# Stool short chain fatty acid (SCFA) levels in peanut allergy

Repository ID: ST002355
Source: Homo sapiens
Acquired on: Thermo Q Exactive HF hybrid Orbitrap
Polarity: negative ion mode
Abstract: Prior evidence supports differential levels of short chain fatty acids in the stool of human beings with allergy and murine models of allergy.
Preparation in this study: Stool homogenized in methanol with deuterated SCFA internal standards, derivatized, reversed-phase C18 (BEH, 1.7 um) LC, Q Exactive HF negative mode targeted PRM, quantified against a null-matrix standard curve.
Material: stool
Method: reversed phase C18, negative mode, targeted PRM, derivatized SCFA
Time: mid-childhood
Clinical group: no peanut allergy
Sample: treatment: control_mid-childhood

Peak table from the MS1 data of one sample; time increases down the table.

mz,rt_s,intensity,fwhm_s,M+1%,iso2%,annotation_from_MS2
184.9148,591,9.2e4,4,-,-,
427.1100,592,4.7e4,50,-,-,
366.9782,592,3.3e4,4,-,-,
300.1513,592,3.2e4,36,-,-,
270.0879,592,2.7e6,3,15,1,
333.0833,592,3.0e5,4,16,-,
306.0644,592,2.5e5,3,18,32,
371.1526,592,1.7e5,8,22,-,
338.0752,592,6.2e4,3,17,-,
341.1422,595,5.8e4,7,20,-,
328.1296,598,3.5e4,3,16,-,
229.1438,599,2.5e5,3,12,-,
329.1750,599,7.1e4,3,22,-,
251.1258,599,4.7e4,3,14,-,
345.1547,599,3.2e4,5,-,-,
370.0819,599,3.4e4,3,20,-,
355.1942,602,1.0e5,17,-,-,
314.1507,602,6.3e4,4,-,-,
393.1347,602,3.9e4,6,15,-,
188.9504,602,3.5e4,11,-,-,
414.1161,603,8.0e4,2,18,-,
210.0954,603,3.4e4,4,-,-,
328.1661,604,6.8e4,20,-,-,
356.1612,604,5.1e4,4,-,-,
443.0949,605,5.0e4,3,22,-,
355.1578,605,2.5e5,5,-,-,
343.1213,605,3.9e4,7,-,-,
305.1178,605,3.4e4,3,19,-,
165.0486,605,1.1e5,4,-,-,
200.0222,606,2.0e5,3,10,35,
164.0453,606,1.4e6,4,-,-,
210.0511,606,1.4e5,4,-,-,
206.9718,607,8.3e4,67,-,-,
379.0789,607,8.2e4,3,20,-,
325.1655,609,2.1e5,3,19,-,
255.1054,610,3.6e4,5,-,-,
325.1110,611,4.5e4,4,17,-,
206.0562,613,5.4e4,3,11,-,
313.1474,613,5.5e5,4,17,4,
381.1347,613,6.1e4,5,18,-,
338.1907,614,6.6e4,3,17,-,
395.1501,614,5.2e4,19,-,-,
166.0497,616,3.2e4,20,-,-,
216.9649,616,1.5e6,3,6,32,
357.1371,618,9.8e4,12,18,-,
213.1487,618,4.1e4,7,-,-,
329.1751,619,6.1e5,3,23,2,C20H25O4-
397.1624,619,3.3e5,3,26,3,
387.1339,619,3.5e4,3,24,41,
375.1806,620,2.7e5,3,25,3,
465.1498,620,9.3e4,3,29,-,
459.1332,620,3.9e4,3,25,-,
262.9124,621,5.7e4,3,-,-,
173.1171,621,3.3e4,6,-,-,
486.2350,623,6.3e4,3,28,-,
440.2296,623,4.2e4,3,29,-,
371.1891,623,3.6e4,4,22,-,
243.1595,625,5.3e4,3,17,-,
319.1545,627,3.1e4,3,20,-,
371.1891,630,4.1e4,4,31,-,
325.1475,630,4.6e5,8,20,5,
369.1370,630,5.0e4,5,24,-,
393.1348,630,4.7e4,9,-,-,
313.1473,632,2.4e6,4,16,4,
381.1347,632,2.9e5,4,17,4,
449.1220,632,6.5e4,3,19,-,
371.1058,632,4.7e4,4,17,29,
284.1036,633,5.9e4,1,-,-,
285.0962,635,4.2e4,4,16,-,
495.3167,635,4.2e4,13,-,-,
283.1004,635,8.4e5,4,-,-,
372.1749,635,4.2e4,4,20,-,
250.1190,636,1.8e5,3,13,-,
351.0877,636,8.4e4,4,-,-,
227.1281,636,4.2e4,4,14,-,
311.1317,637,8.7e4,15,20,-,
243.1594,637,3.6e4,4,-,-,
284.1036,639,9.3e5,3,15,1,
359.1494,639,1.0e5,3,25,-,
320.0801,639,9.5e4,3,15,33,
313.1442,639,4.0e5,2,23,3,
347.0990,639,1.7e5,3,17,-,
381.1309,639,1.4e5,3,15,-,
449.1186,639,3.5e4,3,-,-,
309.1702,639,1.4e5,3,20,-,
198.9353,641,9.2e4,3,-,-,
409.1659,641,5.2e4,17,-,-,
342.1818,641,9.6e4,17,-,-,
297.0624,641,4.0e4,7,-,-,
297.2435,643,3.9e4,7,18,-,
211.0966,643,7.1e4,5,15,-,
422.1828,644,6.0e4,3,19,-,
297.0589,644,3.3e4,1,-,-,
250.1190,645,1.1e6,3,14,1,
313.1148,645,1.2e5,3,12,-,
286.0959,645,9.5e4,3,11,33,
297.2434,646,3.5e4,5,-,-,
357.1735,646,1.1e5,5,20,6,
299.1592,647,6.9e4,19,-,-,
216.9649,647,1.2e5,3,7,27,
199.0754,647,5.4e4,3,15,-,
272.0439,650,4.2e4,2,-,-,
236.0669,650,2.5e5,3,12,-,
299.0624,650,3.8e4,2,-,-,
187.1328,651,3.7e4,4,-,-,
193.0859,651,4.9e4,4,14,-,
285.2065,651,3.2e4,3,-,-,
170.9430,652,8.5e4,8,-,-,
278.1332,652,5.4e4,3,18,-,
422.1827,652,5.4e4,3,26,-,
324.1387,652,5.2e4,3,-,-,
341.1287,652,3.6e4,3,-,-,
391.1756,654,1.1e5,3,25,-,
413.1575,654,6.1e4,3,26,-,
345.1699,654,1.8e5,3,22,-,
447.1336,654,6.6e4,3,24,-,
243.1594,655,2.3e5,3,14,-,
265.1416,655,5.4e4,3,18,-,
206.0561,657,2.5e5,3,10,-,
